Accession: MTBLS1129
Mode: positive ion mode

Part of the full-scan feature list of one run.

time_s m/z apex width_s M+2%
22 533.086 2.6e3 2 -
22 300.995 2.5e3 1 -
22 504.045 2.5e3 2 -
22 504.184 2.4e3 2 -
22 441.856 2.4e3 2 -
22 108.011 2.3e3 2 -
22 340.023 3.4e3 2 -
22 257.007 3.1e3 2 -
22 243.028 2.8e3 3 -
22 80.974 2.8e3 2 -
22 440.939 2.4e3 3 -
22 241.032 2.3e3 2 -
22 129.066 2.9e3 2 -
22 154.060 2.6e3 1 -
23 114.065 1.5e4 2 -
23 132.345 1.3e4 1 -
23 487.037 7.9e3 1 -
23 204.153 6.7e3 1 -
23 171.150 6.3e3 2 -
23 332.097 6.2e3 2 -
23 471.063 4.1e3 1 -
23 503.008 3.3e3 2 -
23 115.050 2.5e3 2 -
23 509.016 2.4e3 2 -
23 568.190 2.4e3 2 -
23 102.091 1.6e4 2 -
23 298.055 1.2e4 2 -
23 689.221 1.0e4 2 -
23 705.193 7.9e3 2 -
23 264.121 5.2e3 3 -
23 668.037 3.3e3 2 -
23 317.195 3.2e3 1 -
23 233.027 3.0e3 5 -
23 138.054 2.8e3 3 -
23 473.127 2.8e3 2 -
23 346.042 1.2e4 2 -
23 324.060 1.2e4 3 -
23 112.050 1.0e4 3 -
23 362.017 1.0e4 2 -
23 230.097 9.5e3 1 -
23 408.011 9.3e3 2 -
23 274.093 6.3e3 3 -
23 329.197 4.9e3 2 -
23 272.173 3.6e3 2 -
23 384.000 2.7e3 2 -
23 292.108 2.6e3 2 -
24 402.026 1.2e4 2 -
24 263.018 1.1e4 3 -
24 277.103 1.1e4 2 -
24 371.044 1.1e4 2 -
24 363.001 1.1e4 2 -
24 387.016 1.0e4 2 -
24 330.060 6.1e3 2 -
24 416.230 6.1e3 1 -
24 314.085 6.1e3 3 -
24 423.995 4.7e3 2 -
24 392.038 4.5e3 2 -
24 483.998 4.3e3 2 -
24 290.099 4.2e3 2 -
24 238.042 3.7e3 3 -
24 384.985 3.7e3 2 -
24 119.036 3.3e3 2 -
24 404.028 3.3e3 3 -
24 245.115 3.3e3 2 -
24 276.120 3.3e3 2 -
24 409.003 3.0e3 3 -
24 315.062 2.9e3 2 -
24 343.210 2.9e3 2 -
24 388.026 2.8e3 2 -
24 327.068 2.7e3 2 -
24 505.987 2.5e3 3 -
24 653.108 2.5e3 2 -
24 187.109 2.4e3 1 -
24 499.123 2.4e3 2 -
24 360.083 2.4e3 1 -
24 328.058 2.3e3 2 -
24 499.990 2.2e3 3 -
24 521.964 2.2e3 2 -
24 192.160 1.2e4 2 -
24 172.134 4.5e3 2 -
24 484.119 2.9e3 2 -
24 396.965 2.5e3 4 -
24 174.149 2.3e3 2 -
24 460.970 2.3e3 3 -
24 145.050 9.4e3 2 -
24 204.380 8.6e3 1 -
24 146.028 4.3e3 2 -
24 192.033 4.1e3 2 -
24 275.939 3.8e3 4 -
24 405.212 3.1e3 3 -
24 199.192 2.5e3 4 -
25 270.955 8.6e3 5 -
25 207.986 3.5e3 10 -
25 131.930 3.4e3 9 -
25 316.997 2.8e3 7 -
25 193.931 6.8e3 9 -
25 161.981 6.2e3 8 -
25 296.067 7.0e3 5 -
25 163.971 3.3e3 8 -
25 154.942 2.1e3 3 -
